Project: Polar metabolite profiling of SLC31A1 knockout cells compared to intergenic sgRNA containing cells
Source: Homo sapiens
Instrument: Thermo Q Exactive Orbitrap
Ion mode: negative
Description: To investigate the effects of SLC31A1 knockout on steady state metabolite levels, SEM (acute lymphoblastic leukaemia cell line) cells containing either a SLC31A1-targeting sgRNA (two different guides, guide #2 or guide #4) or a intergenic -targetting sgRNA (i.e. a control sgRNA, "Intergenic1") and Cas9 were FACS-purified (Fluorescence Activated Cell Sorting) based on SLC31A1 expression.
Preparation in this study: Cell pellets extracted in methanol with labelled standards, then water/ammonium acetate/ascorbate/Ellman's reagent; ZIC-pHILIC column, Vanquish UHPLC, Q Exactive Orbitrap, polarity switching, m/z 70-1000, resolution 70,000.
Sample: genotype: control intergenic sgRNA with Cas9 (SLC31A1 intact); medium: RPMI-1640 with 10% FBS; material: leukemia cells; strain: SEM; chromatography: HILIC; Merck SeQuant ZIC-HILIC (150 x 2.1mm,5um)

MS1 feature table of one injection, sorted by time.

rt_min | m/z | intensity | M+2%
8.75 | 127.999 | 2.6e5 | -
8.75 | 561.970 | 2.4e5 | -
8.75 | 88.988 | 2.2e5 | -
8.75 | 378.037 | 2.1e5 | -
8.75 | 361.022 | 1.9e5 | -
8.75 | 350.042 | 1.8e5 | -
8.75 | 125.024 | 1.7e5 | -
8.75 | 429.089 | 1.7e5 | -
8.75 | 398.967 | 1.3e5 | -
8.75 | 188.020 | 1.1e5 | -
8.77 | 790.942 | 7.3e5 | 29
8.77 | 394.938 | 2.9e5 | -
8.77 | 153.992 | 1.8e5 | -
8.77 | 322.047 | 1.2e5 | -
8.79 | 351.038 | 6.1e5 | 41
8.79 | 245.030 | 2.3e5 | -
8.79 | 409.079 | 2.1e5 | -
8.79 | 341.052 | 1.9e5 | -
8.79 | 171.030 | 1.6e5 | -
8.79 | 183.030 | 1.6e5 | -
8.79 | 325.041 | 1.4e5 | -
8.79 | 361.078 | 1.3e5 | -
8.79 | 153.019 | 1.3e5 | -
8.79 | 131.035 | 1.2e5 | -
8.79 | 194.906 | 1.1e5 | -
8.79 | 283.264 | 9.7e4 | -
8.81 | 201.040 | 6.8e5 | -
8.81 | 323.043 | 4.8e5 | -
8.81 | 308.099 | 3.3e5 | -
8.81 | 157.014 | 2.8e5 | -
8.81 | 343.052 | 2.2e5 | -
8.81 | 155.035 | 2.2e5 | -
8.81 | 321.083 | 1.9e5 | -
8.81 | 407.064 | 1.8e5 | -
8.81 | 349.078 | 1.6e5 | -
8.81 | 360.971 | 1.1e5 | -
8.83 | 118.051 | 7.5e5 | -
8.83 | 379.069 | 3.7e5 | -
8.83 | 197.994 | 3.6e5 | -
8.83 | 223.036 | 3.2e5 | -
